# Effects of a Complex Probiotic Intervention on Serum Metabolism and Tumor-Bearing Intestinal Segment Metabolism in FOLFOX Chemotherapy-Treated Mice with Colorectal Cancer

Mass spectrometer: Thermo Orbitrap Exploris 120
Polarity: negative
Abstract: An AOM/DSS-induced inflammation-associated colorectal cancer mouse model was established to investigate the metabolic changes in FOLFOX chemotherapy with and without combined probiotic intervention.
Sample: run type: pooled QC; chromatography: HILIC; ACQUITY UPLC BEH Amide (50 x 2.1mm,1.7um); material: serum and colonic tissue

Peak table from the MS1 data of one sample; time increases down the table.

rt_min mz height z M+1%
4.30 595.770 2.2e5 2 48
4.30 229.010 3.4e4 - -
4.30 246.981 2.9e4 - -
4.31 175.024 8.2e5 1 7
4.31 157.014 9.3e4 - -
4.38 274.975 3.3e4 - -
4.40 794.823 1.5e5 2 99
4.40 616.192 7.7e4 - -
4.41 575.748 2.7e4 2 62
4.44 673.280 7.6e4 2 68
4.45 710.814 2.7e5 2 74
4.45 158.993 1.7e5 - -
4.45 344.957 2.5e4 - -
4.46 133.014 1.2e6 - -
4.46 141.016 8.4e5 - -
4.46 88.988 5.5e5 - -
4.46 660.291 1.5e5 2 82
4.48 345.015 2.5e4 - -
4.49 494.682 2.7e4 2 63
4.49 688.286 2.3e4 - -
4.50 174.988 1.7e5 1 8
4.52 520.542 3.6e4 3 81
4.53 781.317 4.3e5 2 82
4.53 239.039 9.3e4 1 16
4.53 792.307 4.4e4 - -
4.54 803.829 1.5e5 2 67
4.54 696.282 4.7e4 - -
4.54 236.064 3.3e4 - -
4.56 141.016 1.0e6 - -
4.56 88.988 9.8e5 - -
4.56 545.565 1.9e5 3 73
4.56 143.991 7.8e4 - -
4.56 91.040 7.3e4 - -
4.56 859.811 4.3e4 2 93
4.56 203.103 3.4e4 - -
4.56 851.823 3.4e4 2 83
4.56 181.014 3.4e4 - -
4.56 381.008 3.1e4 - -
4.56 859.869 3.0e4 - -
4.56 223.027 2.8e4 - -
4.57 133.014 1.7e6 - -
4.57 768.327 7.0e5 2 70
4.57 101.024 6.2e5 1 5
4.57 829.842 2.1e5 2 87
4.57 117.019 1.5e5 - -
4.57 196.994 1.2e5 - -
4.57 90.984 9.1e4 - -
4.57 840.833 7.4e4 2 104
4.57 837.828 7.0e4 2 74
4.57 848.819 4.9e4 2 91
4.57 161.009 4.7e4 - -
4.57 779.319 4.6e4 2 88
4.57 511.883 3.7e4 3 82
4.57 91.095 3.2e4 - -
4.57 387.025 2.9e4 - -
4.57 154.975 2.7e4 - -
4.57 85.370 2.5e4 - -
4.58 796.322 1.2e5 2 78
4.58 787.316 5.5e4 2 89
4.58 178.983 4.2e4 - -
4.58 163.024 3.2e4 - -
4.58 99.008 2.9e4 - -
4.58 254.014 2.6e4 - -
4.59 673.704 5.3e4 2 92
4.59 283.974 3.5e4 - -
4.59 373.042 3.4e4 - -
4.59 870.817 3.0e4 - -
4.59 305.022 2.7e4 - -
4.61 141.016 9.7e5 - -
4.61 101.024 6.1e5 - -
4.61 896.901 1.8e5 2 79
4.61 967.687 7.1e4 - -
4.61 967.577 6.0e4 - -
4.61 162.030 4.9e4 - -
4.61 98.024 4.4e4 - -
4.61 1088.276 2.8e4 1 97
4.61 223.019 2.6e4 - -
4.62 88.988 1.0e6 - -
4.62 804.320 3.9e5 2 81
4.62 195.050 1.1e5 - -
4.62 1089.152 4.4e4 - -
4.62 815.310 4.1e4 - -
4.62 259.022 4.1e4 - -
4.62 242.079 3.7e4 - -
4.62 299.005 3.3e4 - -
4.62 846.377 3.1e4 - -
4.62 302.146 2.9e4 - -
4.63 1088.899 7.4e4 - -
4.63 967.466 5.2e4 - -
4.63 1089.025 4.2e4 - -
4.65 1088.774 8.3e4 - -
4.65 968.021 4.2e4 - -
4.65 870.618 3.1e4 - -
4.65 870.719 3.0e4 - -
4.65 1090.777 2.4e4 - -
4.66 1088.649 6.9e4 - -
4.66 967.243 2.9e4 - -
4.67 340.930 8.0e4 - -
4.67 205.035 6.0e4 - -
4.67 304.999 3.5e4 - -
4.67 239.016 2.6e4 - -
4.69 274.140 6.7e4 - -
4.69 274.989 2.5e4 - -
4.69 378.962 2.3e4 - -
4.70 824.250 8.6e4 2 90
4.70 967.798 5.8e4 - -
4.70 967.910 5.1e4 - -
4.70 967.354 3.7e4 - -
4.70 368.058 2.9e4 - -
4.71 88.988 7.1e5 - -
4.71 1088.401 5.3e4 - -
4.72 425.080 7.9e4 - -
4.72 1088.525 4.3e4 - -
4.74 101.024 3.8e5 - -
4.75 611.143 6.2e4 1 24
4.75 87.008 4.1e4 - -
4.75 270.002 3.8e4 - -
4.75 960.966 2.4e4 2 92
4.76 305.068 2.6e4 - -
4.78 141.016 7.7e5 - -
4.78 283.255 3.5e4 - -
4.79 365.040 9.0e4 - -
4.79 177.040 2.3e4 - -
4.81 213.085 5.7e4 - -
4.81 202.026 2.3e4 - -
4.81 282.957 2.2e4 - -
4.83 154.062 2.9e5 1 8
4.83 294.992 2.0e5 1 9
4.83 293.996 5.0e4 - -
4.83 216.059 4.8e4 - -
4.83 87.008 4.7e4 - -
4.83 118.998 3.5e4 - -
4.83 78.959 2.5e4 - -
4.83 968.135 2.3e4 - -
4.84 111.008 2.1e5 - -
4.84 96.969 1.6e5 - -
4.84 372.969 7.8e4 1 16
4.84 305.047 3.4e4 - -
4.87 191.030 4.5e4 - -
4.87 178.972 2.9e4 - -
4.88 131.082 2.1e5 1 6
4.89 255.107 7.9e4 - -
4.89 356.170 6.8e4 - -
4.89 258.081 4.0e4 - -
4.90 145.098 4.2e5 - -
4.90 173.104 3.6e5 - -
4.91 307.150 1.0e5 - -
4.93 357.973 2.5e4 - -
4.93 299.169 2.4e4 - -
4.94 320.047 5.9e4 - -
4.95 145.098 5.8e5 - -
4.95 398.123 1.1e5 1 17
4.95 319.062 1.1e5 - -
4.95 348.041 6.3e4 1 24
4.95 242.051 3.8e4 - -
4.95 265.056 3.4e4 - -
4.95 341.191 2.7e4 - -
4.95 174.107 2.5e4 - -
4.95 328.026 2.3e4 - -
4.96 278.000 5.9e5 - -
4.96 330.031 8.2e4 - -
4.96 278.999 6.5e4 1 16
4.96 307.956 5.9e4 - -
4.96 293.062 2.6e4 - -
4.98 355.977 2.2e5 1 20
4.98 373.897 1.0e5 - -
4.98 230.075 9.9e4 - -
4.98 174.946 5.3e4 - -
4.98 433.954 4.4e4 - -
4.98 279.996 4.0e4 - -
4.98 469.160 2.7e4 - -
4.99 146.101 4.4e4 - -
4.99 313.185 4.0e4 - -
4.99 385.933 2.6e4 - -
4.99 369.096 2.4e4 - -
5.01 247.989 4.0e5 - -
5.01 325.966 1.4e5 - -
5.01 295.919 1.4e5 - -
5.03 141.016 6.6e5 - -
5.03 227.101 1.1e5 - -
5.03 249.986 4.0e4 - -
5.04 244.960 4.3e4 - -
5.05 248.988 4.0e4 - -
5.06 116.928 1.6e5 - -
5.06 229.979 2.9e4 - -
5.08 88.988 3.0e5 - -
5.09 129.055 3.5e4 - -
5.14 141.016 6.9e5 - -
5.14 391.907 4.7e5 1 23
5.14 116.928 2.1e5 - -
5.14 166.983 1.3e5 - -
5.14 234.921 4.1e4 - -
5.14 296.919 2.9e4 - -
5.14 293.890 2.8e4 - -
5.14 84.951 2.8e4 - -
5.14 136.991 2.5e4 - -
5.14 326.966 2.4e4 - -
5.15 313.930 1.7e6 - -
5.15 172.957 8.5e5 - -
5.15 314.929 3.1e5 - -
